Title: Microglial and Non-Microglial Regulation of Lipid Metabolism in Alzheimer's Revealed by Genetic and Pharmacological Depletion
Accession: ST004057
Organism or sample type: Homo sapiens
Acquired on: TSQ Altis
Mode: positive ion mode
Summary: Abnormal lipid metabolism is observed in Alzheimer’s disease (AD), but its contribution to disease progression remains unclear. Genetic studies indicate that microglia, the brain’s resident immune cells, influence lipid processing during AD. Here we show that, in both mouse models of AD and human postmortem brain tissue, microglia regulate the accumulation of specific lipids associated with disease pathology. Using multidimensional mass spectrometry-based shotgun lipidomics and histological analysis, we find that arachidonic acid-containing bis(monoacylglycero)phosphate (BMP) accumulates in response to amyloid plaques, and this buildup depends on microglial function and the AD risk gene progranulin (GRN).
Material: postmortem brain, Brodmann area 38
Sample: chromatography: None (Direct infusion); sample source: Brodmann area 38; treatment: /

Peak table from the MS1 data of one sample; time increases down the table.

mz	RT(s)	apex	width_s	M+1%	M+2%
902.0	337	1.6e5	6	-	-
973.7	337	1.6e5	5	-	-
867.7	338	2.0e5	29	-	-
720.4	338	1.9e5	17	-	-
994.3	338	1.8e5	16	-	-
889.0	338	1.8e5	18	-	-
823.9	339	2.0e5	3	-	-
613.7	339	1.9e5	18	-	-
957.2	339	1.9e5	37	-	-
652.8	339	1.8e5	17	-	-
922.9	340	1.9e5	21	-	-
905.4	340	1.9e5	8	-	-
906.9	340	1.8e5	21	-	-
939.7	340	1.7e5	11	-	-
935.7	340	1.6e5	4	-	-
885.3	340	1.5e5	9	-	-
858.0	341	1.9e5	10	83	-
886.9	341	1.9e5	18	-	-
912.1	341	1.8e5	33	-	-
610.1	341	1.7e5	22	-	-
941.0	341	1.9e5	24	-	-
953.7	341	1.9e5	22	-	-
958.7	341	1.7e5	35	-	-
934.0	341	1.7e5	12	-	-
632.1	341	1.5e5	7	-	-
605.7	342	1.8e5	18	-	-
864.2	342	1.8e5	6	-	-
961.2	343	2.0e5	6	-	-
999.4	343	1.7e5	34	-	-
995.6	343	1.6e5	16	-	-
878.1	344	2.0e5	10	-	-
894.4	344	1.9e5	8	-	-
971.1	344	1.8e5	11	-	-
996.5	344	1.8e5	12	-	-
892.0	345	2.0e5	7	-	-
943.3	345	1.9e5	11	-	-
601.7	345	1.7e5	15	-	-
973.7	345	1.5e5	3	-	-
935.3	345	2.0e5	27	-	-
975.8	345	2.0e5	25	-	-
